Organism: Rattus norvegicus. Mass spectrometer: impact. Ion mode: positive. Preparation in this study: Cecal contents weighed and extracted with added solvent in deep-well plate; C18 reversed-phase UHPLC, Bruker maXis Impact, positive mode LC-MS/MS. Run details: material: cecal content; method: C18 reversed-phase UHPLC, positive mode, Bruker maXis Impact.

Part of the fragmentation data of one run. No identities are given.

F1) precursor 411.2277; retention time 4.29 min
180.102|100
182.118|73
138.091|58
274.144|29
107.049|24
168.103|21
247.182|18
307.204|17
120.082|12
181.105|10
122.096|9
275.146|7
139.094|6
86.096|5

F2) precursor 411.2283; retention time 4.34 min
180.102|100
182.118|61
138.092|23
107.048|16
307.203|13
122.096|12
274.146|11
247.182|11
168.103|10
181.105|10
120.081|5
183.123|4
289.192|4
139.095|4

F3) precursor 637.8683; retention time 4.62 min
227.176|100
199.181|67
86.096|42
344.177|39
326.243|30
136.075|26
171.149|13
120.080|11
343.169|11
180.103|10
256.145|10
200.186|9
228.177|9
175.118|8

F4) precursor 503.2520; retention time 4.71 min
272.127|100
274.142|28
168.103|23
273.130|19
399.226|19
293.187|17
107.049|16
260.128|16
138.089|12
275.176|12
501.286|10
366.172|9
86.096|8
120.080|6

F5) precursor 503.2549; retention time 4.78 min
272.129|100
138.091|25
366.171|23
273.131|21
260.129|15
107.049|9
154.088|7
501.284|6
367.173|6
139.096|4
120.081|4
180.102|4
501.318|4
274.141|3

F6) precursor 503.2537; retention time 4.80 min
272.129|100
366.171|23
138.091|19
273.133|19
260.129|14
107.049|8
501.281|6
367.174|6
154.087|6
213.160|6
501.322|4
274.140|4
261.132|3
503.253|3

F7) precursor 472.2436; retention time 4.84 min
180.102|100
347.160|24
303.171|20
181.106|13
348.164|10
168.066|9
124.076|6
119.086|4
469.310|4
159.116|4
345.149|4
93.071|3
156.079|3
185.137|3

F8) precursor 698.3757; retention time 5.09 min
157.061|100
527.239|47
227.139|39
439.151|33
457.160|32
509.229|24
377.190|21
528.242|11
369.072|10
377.691|9
194.045|8
158.064|8
342.150|7
440.153|7

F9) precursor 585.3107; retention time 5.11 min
157.061|100
527.240|30
457.161|26
439.150|25
227.139|21
369.072|17
319.120|17
249.040|15
194.046|11
528.238|9
327.230|9
414.159|9
86.097|9
509.232|8

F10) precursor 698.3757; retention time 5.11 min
157.061|100
527.239|39
227.139|35
439.150|33
457.161|31
509.229|22
377.190|13
528.244|12
369.072|10
194.045|9
377.693|8
440.153|7
458.166|6
510.233|6

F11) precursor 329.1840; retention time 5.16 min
329.184|100
148.073|15
237.047|7
204.101|6
229.124|6
159.118|4
235.050|4
253.196|4
260.064|4
327.168|3
145.101|3
194.040|3
93.069|3
133.102|3

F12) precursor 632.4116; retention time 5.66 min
632.413|100
355.263|29
447.241|29
373.275|12
465.250|12
356.265|9
448.243|8
159.115|6
429.229|6
337.252|4
614.399|4
446.280|3
410.261|3
161.133|3

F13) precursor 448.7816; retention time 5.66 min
447.241|100
429.231|29
355.263|24
159.117|14
446.283|11
411.220|10
373.278|7
356.267|7
446.782|7
161.132|7
195.139|6
430.236|6
133.102|6
147.116|6

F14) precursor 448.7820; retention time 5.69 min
447.241|100
355.263|26
429.230|20
159.117|12
147.115|10
430.234|8
356.265|8
145.102|8
411.220|8
373.274|8
446.280|8
195.138|7
161.132|7
337.254|7

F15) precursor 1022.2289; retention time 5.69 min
373.274|100
355.263|63
391.284|61
374.278|27
356.266|17
392.286|15
337.253|8
817.576|4
393.287|3
375.282|3
818.586|3
343.263|2
632.909|2
159.118|2

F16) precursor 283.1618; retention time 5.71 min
224.125|100
215.120|54
206.115|35
233.131|26
196.094|16
123.043|16
200.113|15
242.133|14
159.118|13
105.070|13
145.102|11
161.133|11
187.104|10
95.085|10

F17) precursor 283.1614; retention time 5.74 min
224.126|100
215.121|57
206.115|31
233.130|30
105.070|13
200.112|12
271.120|12
159.118|12
123.043|11
145.099|11
161.132|11
196.113|10
95.084|10
203.102|10

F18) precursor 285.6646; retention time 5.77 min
224.125|100
215.121|57
233.131|36
206.115|21
196.095|18
159.117|11
187.090|10
187.106|10
197.108|10
105.069|10
190.094|10
161.131|9
203.101|9
145.101|9

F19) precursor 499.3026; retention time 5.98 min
499.302|100
481.290|16
482.296|9
497.324|8
497.290|6
133.101|6
121.099|4
483.309|4
135.116|4
463.241|4
149.098|4
162.049|3
189.117|3
147.116|3

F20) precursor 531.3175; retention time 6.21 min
180.102|100
529.349|18
181.104|8
404.220|7
140.067|5
513.348|5
126.090|4
514.356|4
511.336|4
528.332|3
449.257|2
429.213|2

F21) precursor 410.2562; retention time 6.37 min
309.258|100
355.263|78
145.101|59
147.117|48
357.280|41
356.269|37
310.262|34
187.149|33
373.271|31
215.181|29
337.251|27
133.100|27
159.114|26
199.149|26

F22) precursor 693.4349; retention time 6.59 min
693.438|100
621.415|12
622.413|4
357.223|2
691.466|2
180.105|1
357.280|1

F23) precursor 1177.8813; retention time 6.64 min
357.278|100
358.281|26
375.289|19
785.590|16
786.594|8
376.292|5
339.268|5
359.284|3
767.579|3
787.598|2
393.299|2
768.583|2
340.271|1

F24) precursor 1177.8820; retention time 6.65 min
357.278|100
358.281|27
375.289|19
785.591|14
786.593|8
339.268|5
376.292|5
359.285|3
767.579|3
787.597|2
393.299|2
768.583|2
340.271|1

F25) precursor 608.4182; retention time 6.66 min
357.278|100
449.256|43
358.282|26
467.266|23
431.247|12
450.259|12
447.241|10
468.270|7
247.170|5
403.268|4
195.137|4
359.285|4
339.268|4
432.247|3

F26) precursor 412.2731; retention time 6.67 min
357.277|100
358.282|33
215.179|14
161.131|14
149.132|13
175.147|13
135.116|11
107.086|11
221.153|11
147.115|10
247.170|10
133.102|9
195.138|9
339.268|9

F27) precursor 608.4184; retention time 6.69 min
357.278|100
449.256|36
358.282|30
467.266|20
431.247|16
450.260|13
447.241|7
468.272|6
432.248|4
403.270|4
339.267|4
359.287|3
412.272|3
215.180|3

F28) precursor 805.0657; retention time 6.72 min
415.280|100
357.278|23
416.283|21
433.290|17
413.265|11
358.281|7
608.418|7
608.919|5
434.295|4
414.267|3
609.422|3
417.289|2
449.255|2
467.267|1

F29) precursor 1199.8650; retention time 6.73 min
415.280|100
416.284|26
807.572|20
433.291|18
808.573|11
417.286|4
434.295|4
413.265|4
809.576|3
414.271|1

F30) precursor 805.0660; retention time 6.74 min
415.280|100
357.278|23
416.283|22
433.292|18
413.266|11
358.282|5
608.418|5
608.919|4
414.267|3
434.292|3
417.288|2
609.423|2
449.258|1
412.275|1

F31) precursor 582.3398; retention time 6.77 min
146.060|100
192.065|97
355.262|77
174.054|76
356.264|25
147.062|11
175.057|10
245.158|9
193.067|8
357.274|8
145.102|6
205.096|5
337.253|5
128.049|5

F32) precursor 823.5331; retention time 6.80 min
357.277|100
823.534|36
358.279|22
449.254|13
431.253|12
629.421|11
467.264|10
627.391|7
627.897|7
629.924|5
339.267|5
431.316|4
450.259|4
195.139|4

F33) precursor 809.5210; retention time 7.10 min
809.520|100
737.487|5
738.481|3
738.522|2

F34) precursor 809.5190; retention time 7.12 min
809.520|100
737.499|6
738.507|3
369.196|2

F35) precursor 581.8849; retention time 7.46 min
131.070|100
548.349|44
548.856|40
230.114|19
259.133|15
548.278|13

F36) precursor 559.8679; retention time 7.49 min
131.069|100
526.339|84
526.840|81
451.271|36
201.094|26

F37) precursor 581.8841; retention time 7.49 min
131.071|100
548.351|63
548.862|49
201.097|28
103.075|20
433.263|17
359.285|16
327.195|16
549.348|15

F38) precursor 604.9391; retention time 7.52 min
433.261|100
415.250|83
359.293|71
434.268|38
416.254|29
149.131|23
360.298|22
195.134|22
451.270|19
397.239|16
163.147|16
357.277|16
135.116|15
249.184|14

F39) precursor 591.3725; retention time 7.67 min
591.371|100
301.153|72
131.070|48
555.360|29
180.101|26
299.138|18
555.869|14
303.171|10
302.157|9
466.233|8
230.122|7
117.091|7
556.365|7
304.169|5

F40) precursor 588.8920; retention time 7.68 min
131.069|100
301.155|100
555.362|84
299.139|55
555.858|44
303.172|37
103.073|31
180.100|24
466.230|24
117.090|20
355.258|16
259.139|16
327.180|14
175.132|14

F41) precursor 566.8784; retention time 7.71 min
131.071|100
533.347|95
533.852|36
103.076|36
565.323|25
357.231|18
345.234|18
132.073|14
230.120|14
117.094|12

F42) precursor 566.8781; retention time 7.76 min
547.323|100
533.346|97
131.070|75
533.855|67
117.089|42
565.335|34
357.223|34
355.259|31
175.131|30

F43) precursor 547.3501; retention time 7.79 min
547.343|100
511.333|12
117.091|10
131.066|6
184.073|5
487.293|4
339.218|4
545.350|4

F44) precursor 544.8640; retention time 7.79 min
511.332|100
511.834|78
131.065|73
117.092|63
543.332|63
175.133|56

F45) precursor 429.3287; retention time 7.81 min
339.218|100
357.232|40
324.328|36
151.074|31
325.320|30
375.240|30

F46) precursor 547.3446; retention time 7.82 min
547.343|100
511.335|7
117.092|6
491.288|5

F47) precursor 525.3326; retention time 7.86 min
525.329|100
184.075|15
467.347|6
117.092|5
175.128|5
481.370|5
447.252|5

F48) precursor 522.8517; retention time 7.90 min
117.091|100
184.074|90
355.205|67
496.827|55
481.368|54
389.208|52
496.338|52

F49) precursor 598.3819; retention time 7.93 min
598.377|100
562.367|23
131.070|21
562.871|14
563.371|9
103.075|5
117.089|5
175.131|4
413.263|3
201.096|3

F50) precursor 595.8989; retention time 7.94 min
131.068|100
562.366|85
562.868|56
117.089|38
189.110|28
175.133|19
563.376|19
563.876|18
103.075|17
89.057|17
259.138|16

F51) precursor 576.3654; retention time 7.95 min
576.367|100
540.356|27
131.071|22
540.847|17
103.072|7
541.355|6
132.073|5
189.112|5
81.031|4
230.117|4

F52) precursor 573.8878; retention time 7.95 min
540.354|100
131.070|83
540.863|37
103.073|29
117.089|22
541.362|19
201.094|19
230.116|16
176.137|15
385.220|15

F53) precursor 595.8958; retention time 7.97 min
131.070|100
562.369|83
562.867|41
117.091|33
563.367|20
175.131|20
463.292|18
259.141|17

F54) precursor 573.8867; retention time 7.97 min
540.353|100
131.068|75
540.853|31
117.089|23
175.131|21
230.115|17
103.074|16

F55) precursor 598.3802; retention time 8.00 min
598.377|100
562.363|9
131.069|8
117.090|7
175.130|5
562.868|5
115.076|4

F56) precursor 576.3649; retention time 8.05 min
576.364|100
540.350|7
131.070|6
317.171|3
233.176|3
103.039|3

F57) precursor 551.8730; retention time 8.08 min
525.350|100
131.068|53
117.093|48

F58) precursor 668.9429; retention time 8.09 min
131.069|100
635.914|60
189.113|28
635.415|27
665.456|27

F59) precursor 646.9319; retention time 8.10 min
131.069|100
613.406|43
613.897|22
103.073|20
117.091|16
233.175|12
643.407|12
259.137|11
403.219|9

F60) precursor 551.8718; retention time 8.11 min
117.091|100
175.129|78
447.259|67

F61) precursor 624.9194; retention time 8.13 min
622.024|100
623.027|15
540.002|11
477.986|5
558.011|4
393.970|2
475.991|2
415.968|2
131.069|1
455.985|1
541.003|1
413.974|1
331.952|1
591.388|1

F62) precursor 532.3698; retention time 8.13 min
496.334|100
529.342|68
117.092|66

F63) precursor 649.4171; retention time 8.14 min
649.411|100
131.070|25
613.895|15
613.399|8
117.089|6
175.131|5
132.076|5

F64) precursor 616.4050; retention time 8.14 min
131.069|100
540.002|62
477.993|20
415.250|20
558.007|19
233.174|17
103.073|16
415.970|15
177.112|14
463.285|14
613.875|13
175.101|13
175.134|13
189.109|13

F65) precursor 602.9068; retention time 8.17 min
131.070|100
569.881|49
569.371|40
117.090|26
103.074|21
247.154|17

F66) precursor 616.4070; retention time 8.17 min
540.003|100
131.069|59
133.084|46
477.989|41
393.962|32
475.986|31
613.882|29
233.173|25
117.090|24
558.013|22
175.127|22
415.967|22

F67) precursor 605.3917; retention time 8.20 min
131.069|100
569.379|85
569.875|81
117.090|75
175.131|67
570.373|35

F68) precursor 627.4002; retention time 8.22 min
627.397|100
624.028|24
625.040|8
117.090|7
591.392|5
131.070|5
157.105|3
175.129|3

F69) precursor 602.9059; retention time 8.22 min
131.068|100
175.130|80
117.089|73
569.359|42
569.881|41
491.276|31

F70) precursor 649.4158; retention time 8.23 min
649.411|100
131.069|13
175.131|7
613.412|7
117.091|6
347.163|5

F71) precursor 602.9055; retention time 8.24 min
175.133|100
117.088|92
131.069|79
569.365|79
389.246|65
569.879|51
233.172|43
601.354|35

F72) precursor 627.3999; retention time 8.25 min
627.399|100
624.033|33
131.067|10
591.885|7
175.131|6
625.028|6
591.378|5
535.312|4
99.081|4

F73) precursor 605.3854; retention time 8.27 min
605.384|100
131.068|10
117.089|6
433.235|4
175.128|4
549.323|4

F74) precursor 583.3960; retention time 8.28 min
554.364|100
131.069|96
175.130|86
554.862|60
547.855|60

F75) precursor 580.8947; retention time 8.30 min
117.090|100
554.372|75
389.249|65
389.213|57
175.133|45
233.178|37

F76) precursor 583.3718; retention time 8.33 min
583.373|100
175.134|8
131.069|5
389.218|5
313.203|4
331.209|4
186.131|3

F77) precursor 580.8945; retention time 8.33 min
131.070|100
389.219|86
554.381|60
554.870|58
447.253|56
117.086|53
99.082|49
117.053|47
390.216|42
175.133|40

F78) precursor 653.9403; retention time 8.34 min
131.069|100
620.910|74
650.415|59
620.405|49
117.091|34
621.409|26

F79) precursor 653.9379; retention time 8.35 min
131.069|100
620.406|59
620.907|42
117.092|34
650.417|27
103.075|19
101.097|17
175.132|15
652.390|15

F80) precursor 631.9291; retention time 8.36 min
131.069|100
598.396|59
117.089|42
628.400|42
99.079|30
598.903|27
175.134|21
599.400|21

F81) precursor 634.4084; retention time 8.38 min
634.406|100
131.069|20
598.391|15
117.090|8
598.899|8
175.129|5
605.405|5
331.205|4
599.898|4

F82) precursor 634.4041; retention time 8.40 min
634.405|100
117.091|10
598.390|8
233.176|6
598.888|6
131.067|5

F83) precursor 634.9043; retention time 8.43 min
634.906|100
117.089|12
598.899|9
605.407|8
131.069|8
175.133|8
598.397|6
313.200|4
99.077|4

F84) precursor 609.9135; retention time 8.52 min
175.133|100
117.089|80
157.121|73
389.245|67
157.100|59
233.175|55
99.079|54
131.071|54
583.396|52

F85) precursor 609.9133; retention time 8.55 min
117.090|100
131.069|69
389.207|59
325.203|53
583.390|53
115.075|49
117.052|48
175.131|48
505.295|44
87.043|44

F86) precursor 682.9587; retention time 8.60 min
117.090|100
175.135|56
233.172|55
115.073|43
87.044|26
419.225|25

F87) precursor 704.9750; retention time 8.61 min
117.090|100
233.175|45
103.037|40
165.081|26
81.030|25
175.133|24

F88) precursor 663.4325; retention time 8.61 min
663.424|100
131.066|8
175.133|8
87.043|7
117.091|6
115.074|6
233.166|5
411.163|5
628.418|5

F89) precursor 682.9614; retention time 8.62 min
117.089|100
175.131|66
157.120|62
87.044|62
593.352|41
147.063|39
108.082|37
389.248|36
99.082|35
353.276|34
205.105|33
535.301|32
419.222|31

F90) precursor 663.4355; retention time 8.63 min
117.090|100
375.197|63
233.171|49
115.075|47
175.132|44
447.287|42
491.284|39

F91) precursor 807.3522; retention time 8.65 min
247.093|100
359.145|98
807.350|60
471.197|48
135.040|26
583.247|24
360.149|16
695.301|16
472.200|15
248.097|13
584.247|7
113.059|6
696.302|5
136.044|4
